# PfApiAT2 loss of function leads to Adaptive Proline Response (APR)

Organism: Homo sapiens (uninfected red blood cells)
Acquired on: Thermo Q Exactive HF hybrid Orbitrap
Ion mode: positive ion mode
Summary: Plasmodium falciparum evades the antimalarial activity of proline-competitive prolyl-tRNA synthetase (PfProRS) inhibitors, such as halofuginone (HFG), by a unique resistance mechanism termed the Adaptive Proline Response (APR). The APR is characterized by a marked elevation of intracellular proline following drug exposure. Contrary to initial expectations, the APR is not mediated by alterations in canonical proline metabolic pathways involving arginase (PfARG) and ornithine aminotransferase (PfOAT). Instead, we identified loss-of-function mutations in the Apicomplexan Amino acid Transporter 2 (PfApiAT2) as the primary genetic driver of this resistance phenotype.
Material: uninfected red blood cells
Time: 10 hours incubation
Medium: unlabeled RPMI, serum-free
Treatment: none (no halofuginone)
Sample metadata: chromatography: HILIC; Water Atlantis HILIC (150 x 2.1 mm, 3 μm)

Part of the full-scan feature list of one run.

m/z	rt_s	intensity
218.984	536	2.1e5
101.071	536	2.0e5
170.957	536	2.2e5
88.023	536	2.0e5
208.039	537	4.3e5
203.139	537	2.3e5
186.230	537	5.1e5
282.905	537	2.0e5
193.973	538	3.5e5
273.954	538	2.9e5
255.944	538	3.9e5
185.115	538	2.4e5
129.979	538	3.1e5
249.184	538	3.0e5
279.158	538	2.2e5
146.154	538	2.1e5
391.283	538	2.1e5
214.917	539	5.0e5
248.149	539	1.7e6
122.547	539	9.8e5
185.023	539	7.1e5
90.526	539	4.2e5
171.006	539	2.3e5
118.065	539	8.8e5
185.098	539	2.7e5
162.348	540	5.9e5
103.039	540	4.1e5
99.531	540	3.0e5
132.102	540	2.6e5
90.977	540	2.5e5
79.018	540	2.4e5
200.068	540	1.9e6
152.947	540	6.5e5
125.021	540	4.5e5
232.928	540	4.4e5
249.152	540	2.2e5
345.199	540	2.7e5
88.023	540	2.1e5
177.958	540	2.8e5
323.217	541	6.6e5
161.879	541	6.3e5
111.039	541	5.7e5
210.110	541	3.6e5
220.934	541	2.6e5
301.173	541	3.0e5
200.128	541	1.1e6
102.091	541	4.7e5
118.082	541	4.5e5
165.120	541	4.3e5
114.092	541	4.2e5
149.023	542	3.5e5
138.055	542	1.6e6
186.213	542	6.0e5
142.086	543	2.8e5
214.100	543	2.9e5
214.098	543	2.3e5
214.143	544	7.2e5
186.230	544	6.2e5
143.081	544	2.5e5
206.140	544	2.6e5
236.071	544	2.0e5
186.228	544	4.9e5
187.218	544	3.1e5
279.158	544	2.0e5
186.213	545	6.2e5
279.191	545	5.8e5
189.135	546	3.0e5
248.183	546	3.7e5
336.316	546	2.4e5
216.096	547	2.9e5
215.089	547	2.9e5
79.018	547	2.3e5
202.144	547	8.3e5
319.295	547	3.0e5
117.713	547	3.0e5
174.112	547	2.6e5
120.093	547	1.3e6
451.389	547	4.7e5
202.038	547	4.4e5
203.220	547	4.2e5
89.060	547	2.1e5
158.040	548	9.8e5
274.124	548	5.7e5
304.303	548	4.6e5
121.094	548	3.4e5
294.213	548	1.3e6
236.162	548	3.4e5
364.245	548	4.9e5
374.225	548	2.3e5
275.119	549	4.3e5
160.023	549	3.7e5
200.201	549	2.7e5
258.144	549	2.5e5
141.071	549	8.9e5
102.034	549	2.6e5
89.060	551	2.3e5
136.021	551	2.3e5
102.091	551	2.1e5
265.177	551	1.0e6
126.990	551	2.1e5
165.113	551	4.0e5
181.988	551	2.3e5
274.103	552	2.7e5
146.154	552	2.3e5
122.547	552	2.4e5
216.096	552	2.1e5
216.095	553	2.2e5
206.140	553	2.0e5
146.165	553	1.0e6
186.213	553	5.3e5
249.184	553	2.9e5
179.118	553	2.5e5
187.218	554	2.7e5
118.066	554	7.6e5
214.100	554	3.2e5
190.107	554	2.3e5
186.213	555	5.6e5
375.223	555	6.2e5
288.289	555	3.2e5
193.974	556	2.0e5
208.039	556	3.8e5
144.982	557	1.6e6
138.055	557	3.7e5
124.087	558	1.2e6
143.997	558	1.1e6
186.230	558	5.7e5
123.081	558	3.1e5
132.102	558	5.9e5
216.095	558	2.0e5
215.139	558	2.4e5
157.170	558	7.4e5
187.218	558	2.6e5
193.020	558	1.9e5
292.197	559	1.8e6
84.960	559	1.2e6
138.055	559	5.0e5
186.233	559	2.5e5
132.102	559	1.7e6
118.065	559	7.6e5
121.966	559	2.4e5
197.101	560	7.1e5
163.133	560	1.5e6
276.101	560	8.8e5
146.105	560	3.8e5
349.230	560	2.3e5
176.116	560	5.3e5
213.074	560	2.3e5
187.218	561	2.7e5
216.096	561	2.4e5
112.087	562	2.0e5
189.134	562	5.1e5
201.131	562	3.3e5
122.547	563	2.3e5
283.162	563	2.1e5
186.213	563	5.4e5
186.229	563	4.4e5
176.128	563	2.4e5
107.070	563	3.6e5
84.080	563	3.2e5
184.056	563	2.2e5
152.118	563	6.5e5
214.100	564	2.8e5
329.316	564	5.8e5
145.099	564	1.8e6
325.152	564	3.9e5
141.958	565	4.5e5
346.244	565	4.4e5
84.080	565	3.4e5
70.065	565	2.8e5
70.065	566	6.2e5
187.218	567	2.9e5
215.089	568	2.9e5
171.053	568	2.5e5
175.108	568	1.9e5
70.065	568	1.1e6
155.079	568	6.9e5
123.056	569	2.8e5
177.061	569	2.5e5
187.218	569	2.6e5
72.081	570	3.1e5
177.134	570	2.9e5
187.218	570	2.4e5
70.065	571	7.5e5
72.081	571	6.6e5
130.086	572	1.8e6
147.076	572	3.2e5
216.096	572	2.3e5
163.133	572	1.4e6
124.087	572	1.0e6
118.065	572	8.2e5
70.065	572	5.6e5
178.059	573	6.4e5
189.134	573	4.2e5
194.032	573	2.2e5
186.213	573	5.0e5
214.079	573	3.8e5
179.005	574	1.7e6
157.080	574	5.5e5
89.107	574	3.7e5
72.081	574	1.5e6
110.071	574	8.0e5
132.077	574	2.9e5
84.081	574	3.4e5
129.102	574	2.7e5
191.077	574	2.3e5
187.218	574	2.6e5
169.094	575	5.2e5
215.089	575	2.7e5
431.635	576	2.6e5
187.218	576	2.5e5
111.039	577	1.7e6
146.165	577	1.5e6
122.547	577	1.2e6
124.087	577	1.0e6
83.060	577	5.5e5
114.092	577	3.8e5
186.213	578	5.3e5
431.133	578	4.3e5
144.982	578	1.2e6
116.071	580	6.0e5
230.152	580	2.6e5
197.173	580	2.2e5
251.136	580	2.0e5
158.154	581	4.3e5
72.081	581	3.7e5
187.218	581	2.8e5
214.080	583	2.5e5
141.066	583	3.2e5
215.089	583	2.7e5
187.218	583	2.7e5
173.078	583	2.0e5
124.087	584	1.1e6
131.162	584	7.3e5
143.997	584	6.8e5
186.213	584	6.3e5
186.230	584	5.9e5
310.062	584	2.2e5
272.106	584	6.0e5
102.128	584	4.7e5
131.163	584	5.9e5
294.088	585	2.4e5
145.105	586	1.9e6
187.218	586	2.8e5
166.083	586	2.1e5
132.102	588	5.5e5
118.065	588	6.9e5
216.096	588	2.5e5
163.133	589	1.6e6
118.065	589	6.3e5
187.218	590	2.6e5
72.081	591	2.4e5
407.623	592	2.2e5
146.165	592	1.8e6
408.130	592	1.5e6
186.213	592	5.4e5
125.986	592	2.0e6
167.013	592	1.1e6
161.128	592	5.5e5
185.115	592	2.3e5
72.081	593	2.5e5
178.086	594	7.7e5
265.111	594	3.2e5
215.089	595	2.8e5
72.081	595	2.4e5
174.160	595	2.0e5
196.169	596	1.4e6
118.065	596	7.2e5
186.213	596	5.5e5
186.214	596	5.3e5
407.122	596	5.1e5
187.218	596	2.7e5
203.150	597	1.5e6
167.013	602	1.1e6
188.175	602	6.1e5
83.060	602	4.4e5
187.218	602	3.0e5
144.982	602	1.2e6
102.128	602	4.3e5
72.081	603	2.1e5
186.213	604	5.5e5
118.065	605	7.7e5
72.081	605	2.1e5
223.634	606	2.0e5
124.087	606	7.8e5
84.960	607	6.2e5
244.111	608	1.5e6
186.214	608	5.4e5
282.067	608	2.8e5
200.121	608	1.9e5
167.013	608	1.0e6
163.133	609	1.5e6
184.133	609	5.7e5
107.070	609	3.2e5
83.060	609	4.6e5
230.140	609	2.0e5
187.218	610	3.1e5
144.982	611	1.1e6
351.070	611	2.3e5
311.046	612	2.1e5
335.046	612	2.3e5
216.096	612	2.3e5
125.986	612	1.5e6
186.230	612	6.1e5
146.165	612	1.9e6
124.087	612	8.3e5
72.081	612	2.0e5
352.072	614	2.2e5
216.096	614	2.2e5
187.218	614	2.1e5
144.982	615	1.2e6
186.213	615	5.5e5
125.986	617	1.4e6
187.218	617	2.5e5
144.982	619	1.1e6
84.960	619	5.5e5
146.154	619	2.6e5
159.969	619	2.2e5
125.986	619	1.5e6
186.213	619	5.6e5
186.214	619	5.3e5
187.218	619	2.7e5
118.065	620	7.5e5
173.078	622	1.9e5
170.092	622	3.5e5
144.982	623	9.8e5
187.218	623	2.4e5
163.133	623	1.6e6
188.115	623	2.3e5
124.087	624	7.6e5
186.213	624	5.5e5
186.233	624	2.5e5
215.139	625	5.1e5
187.218	625	2.5e5
125.986	626	1.4e6
399.144	626	2.0e5
215.089	626	2.6e5
146.165	627	2.0e6
124.087	627	8.0e5
84.960	627	5.6e5
114.092	627	4.2e5
154.134	627	8.1e5
72.081	627	2.0e5
144.982	628	8.8e5
187.218	628	2.4e5
125.986	628	1.6e6
131.162	628	6.7e5
175.144	628	4.9e5
399.125	628	1.9e5
186.214	628	5.5e5
187.218	629	2.7e5
141.958	630	4.8e5
124.087	630	7.4e5
252.144	630	5.4e5
257.172	630	6.7e5
125.986	631	1.3e6
113.107	631	4.7e5
417.221	631	4.0e5
199.121	631	2.8e5
187.218	631	2.5e5
113.107	632	9.7e5
72.081	633	2.1e5
216.095	633	1.9e5
104.107	634	5.1e5
187.218	634	2.4e5
186.213	635	5.1e5
113.107	635	1.9e6
214.079	636	4.0e5
187.218	636	2.3e5
104.107	636	1.1e6
163.133	637	1.6e6
125.986	637	1.5e6
280.091	637	1.4e6
124.087	637	7.3e5
149.023	637	4.1e5
142.948	637	2.0e5
296.065	637	2.8e5
187.218	638	2.6e5
187.218	641	2.6e5
144.982	641	9.6e5
186.213	642	5.7e5
214.079	642	4.3e5
124.087	643	6.1e5
124.087	644	6.2e5
72.081	644	2.0e5
163.133	644	1.6e6
125.986	644	1.3e6
144.982	644	1.1e6
187.218	645	2.7e5
186.213	646	5.8e5
125.987	647	1.1e6
151.096	648	2.0e5
125.987	649	1.1e6
72.081	649	2.0e5
83.060	650	4.4e5
186.214	650	5.3e5
124.087	650	6.7e5
187.218	650	2.9e5
124.087	651	5.9e5
186.214	652	5.4e5
72.081	652	2.0e5
